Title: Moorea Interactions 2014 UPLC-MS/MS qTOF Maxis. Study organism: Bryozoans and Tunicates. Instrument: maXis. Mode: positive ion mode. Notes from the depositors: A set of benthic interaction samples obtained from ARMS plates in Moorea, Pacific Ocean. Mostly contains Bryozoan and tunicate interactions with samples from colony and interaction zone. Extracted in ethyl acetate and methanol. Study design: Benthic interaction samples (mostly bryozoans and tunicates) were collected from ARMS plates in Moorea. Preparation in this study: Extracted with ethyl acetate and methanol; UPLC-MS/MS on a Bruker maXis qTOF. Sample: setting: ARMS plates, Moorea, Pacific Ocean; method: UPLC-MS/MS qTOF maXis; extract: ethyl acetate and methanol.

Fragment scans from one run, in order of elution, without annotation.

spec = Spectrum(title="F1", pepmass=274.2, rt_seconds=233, ms2=[(234.9, 100), (198.9, 66), (106.1, 49), (174.9, 38), (183.9, 28), (134.9, 28), (180.9, 28), (193.5, 28), (157.0, 26), (173.5, 26)])

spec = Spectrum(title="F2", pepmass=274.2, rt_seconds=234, ms2=[(216.9, 100), (134.9, 68), (234.9, 56), (217.9, 46), (179.9, 41), (192.9, 40), (251.8, 40), (122.3, 38), (198.9, 37), (216.9, 37)])

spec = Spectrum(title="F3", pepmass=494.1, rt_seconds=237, ms2=[(494.1, 100), (232.1, 65), (409.8, 58), (492.1, 52), (420.2, 50), (492.1, 47), (166.0, 45), (348.8, 44), (407.4, 44), (430.8, 44)])

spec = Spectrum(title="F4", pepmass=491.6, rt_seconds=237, ms2=[(409.9, 100), (489.2, 93), (178.1, 87), (168.6, 83), (388.1, 79), (421.0, 73), (401.7, 71), (424.8, 71), (491.6, 71), (369.8, 70)])

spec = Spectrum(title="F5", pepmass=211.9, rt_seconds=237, ms2=[(158.9, 100), (133.9, 85), (122.9, 58), (92.4, 54), (98.0, 52), (141.0, 45), (97.9, 44), (115.9, 43), (45.1, 42), (134.9, 40)])

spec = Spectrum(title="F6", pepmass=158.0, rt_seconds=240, ms2=[(133.9, 100), (125.4, 93), (116.9, 70), (88.9, 63), (106.9, 60), (115.9, 59), (130.0, 57), (71.2, 52), (112.5, 51), (97.9, 46)])

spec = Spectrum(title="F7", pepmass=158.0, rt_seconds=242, ms2=[(97.9, 100), (134.4, 87), (152.9, 65), (132.0, 59), (89.4, 52), (134.9, 52), (70.1, 49), (115.9, 49), (121.9, 48), (116.4, 47)])

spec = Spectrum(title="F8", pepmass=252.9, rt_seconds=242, ms2=[(198.9, 100), (234.9, 80), (231.4, 58), (220.6, 54), (216.9, 48), (133.1, 46), (63.1, 45), (169.0, 45), (118.4, 43), (176.8, 43)])

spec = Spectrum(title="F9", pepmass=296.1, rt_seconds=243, ms2=[(168.1, 100), (169.1, 36), (197.9, 27), (147.0, 27), (107.0, 26), (214.4, 26), (262.3, 26), (91.8, 24), (212.9, 24), (170.3, 24)])

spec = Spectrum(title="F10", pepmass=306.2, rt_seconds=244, ms2=[(244.2, 100), (200.1, 46), (146.1, 39), (306.2, 33), (134.1, 25), (48.0, 24), (107.1, 23), (132.1, 23), (225.8, 23), (139.2, 21)])

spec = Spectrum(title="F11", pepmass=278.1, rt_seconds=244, ms2=[(234.9, 100), (212.9, 43), (216.9, 37), (198.9, 32), (230.1, 28), (128.9, 27), (186.1, 26), (134.9, 23), (134.0, 22), (162.9, 22)])

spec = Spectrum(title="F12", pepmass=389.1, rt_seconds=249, ms2=[(389.1, 100), (387.1, 47), (301.3, 38), (196.4, 35), (300.8, 33), (222.5, 33), (249.0, 32), (310.8, 32), (126.2, 31), (99.9, 30)])

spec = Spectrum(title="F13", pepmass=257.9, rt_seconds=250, ms2=[(234.9, 100), (216.9, 94), (193.9, 50), (235.9, 50), (200.9, 45), (234.9, 43), (236.9, 41), (158.1, 37), (230.9, 37), (208.9, 34)])

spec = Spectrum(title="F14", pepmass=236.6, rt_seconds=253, ms2=[(198.9, 100), (82.8, 63), (223.4, 60), (118.4, 56), (180.9, 56), (170.0, 55), (194.9, 55), (141.0, 52), (185.0, 51), (150.0, 49)])

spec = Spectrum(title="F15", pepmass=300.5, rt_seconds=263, ms2=[(243.6, 100), (179.5, 43), (176.5, 42), (239.9, 41), (245.9, 41), (245.6, 38), (174.9, 37), (248.9, 36), (270.2, 36), (184.9, 35)])

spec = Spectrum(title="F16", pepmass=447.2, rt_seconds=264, ms2=[(447.1, 100), (95.1, 33), (56.9, 31), (372.0, 28), (169.1, 28), (124.0, 27), (333.5, 27), (211.0, 27), (263.0, 27), (235.1, 26)])

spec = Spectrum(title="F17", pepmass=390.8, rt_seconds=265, ms2=[(389.1, 100), (266.3, 55), (248.9, 54), (350.4, 44), (311.5, 43), (196.4, 43), (231.9, 43), (292.8, 43), (115.0, 41), (328.8, 40)])

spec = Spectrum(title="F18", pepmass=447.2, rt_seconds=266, ms2=[(447.2, 100), (369.7, 27), (319.8, 25), (407.4, 25), (337.3, 24), (351.1, 24), (260.0, 24), (352.9, 24), (361.9, 23), (257.0, 22)])

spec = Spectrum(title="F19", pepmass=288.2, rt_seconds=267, ms2=[(216.9, 100), (234.9, 77), (174.9, 56), (218.9, 56), (131.0, 53), (106.1, 47), (273.1, 45), (194.9, 44), (262.9, 41), (246.9, 40)])

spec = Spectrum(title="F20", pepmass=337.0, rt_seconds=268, ms2=[(294.8, 100), (276.8, 52), (148.5, 35), (173.0, 33), (291.8, 32), (299.8, 31), (290.7, 30), (162.0, 29), (182.9, 26), (302.3, 26)])

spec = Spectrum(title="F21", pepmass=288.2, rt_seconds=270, ms2=[(234.9, 100), (188.6, 57), (156.5, 54), (102.1, 54), (231.2, 47), (173.9, 44), (149.5, 42), (169.5, 42), (206.8, 42), (227.9, 42)])

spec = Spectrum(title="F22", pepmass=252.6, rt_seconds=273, ms2=[(234.9, 100), (224.9, 69), (218.9, 67), (216.9, 63), (135.0, 53), (199.9, 50), (238.8, 48), (208.5, 44), (194.5, 44), (131.0, 42)])

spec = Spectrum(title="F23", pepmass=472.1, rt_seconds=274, ms2=[(141.0, 100), (185.0, 57), (128.0, 52), (385.1, 42), (249.1, 41), (429.1, 39), (472.2, 39), (368.0, 39), (459.8, 38), (380.3, 37)])

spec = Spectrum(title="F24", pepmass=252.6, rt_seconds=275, ms2=[(234.9, 100), (216.9, 61), (210.9, 54), (221.6, 47), (225.6, 47), (212.0, 46), (252.9, 46), (163.4, 45), (185.9, 44), (205.0, 41)])

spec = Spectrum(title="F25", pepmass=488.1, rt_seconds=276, ms2=[(488.2, 100), (213.7, 14), (167.0, 12), (486.2, 12), (256.1, 12), (339.0, 11), (354.8, 11), (405.1, 10), (60.3, 10), (397.1, 10)])

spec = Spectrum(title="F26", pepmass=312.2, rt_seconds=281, ms2=[(276.8, 100), (259.0, 62), (152.9, 57), (276.9, 51), (148.0, 49), (230.5, 48), (243.3, 47), (312.1, 45), (167.0, 44), (248.5, 42)])

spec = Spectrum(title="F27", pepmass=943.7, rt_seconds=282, ms2=[(943.7, 100), (176.6, 39), (801.7, 31), (593.7, 30), (536.9, 27), (902.8, 27), (907.8, 26), (752.5, 26), (812.6, 26), (430.8, 23)])

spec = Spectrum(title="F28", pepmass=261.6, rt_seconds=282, ms2=[(214.2, 100), (205.1, 26), (244.2, 23), (118.0, 20), (193.0, 19), (209.0, 18), (236.9, 17), (178.0, 16), (244.9, 16), (61.5, 15)])

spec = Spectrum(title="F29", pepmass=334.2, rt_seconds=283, ms2=[(272.2, 100), (228.2, 88), (146.1, 76), (290.9, 28), (334.2, 28), (178.0, 27), (184.1, 27), (294.8, 23), (103.1, 22), (318.8, 22)])

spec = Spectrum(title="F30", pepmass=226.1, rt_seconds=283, ms2=[(156.9, 100), (138.9, 59), (174.9, 50), (139.9, 41), (117.0, 40), (111.0, 36), (179.0, 35), (176.9, 34), (184.9, 34), (185.0, 34)])
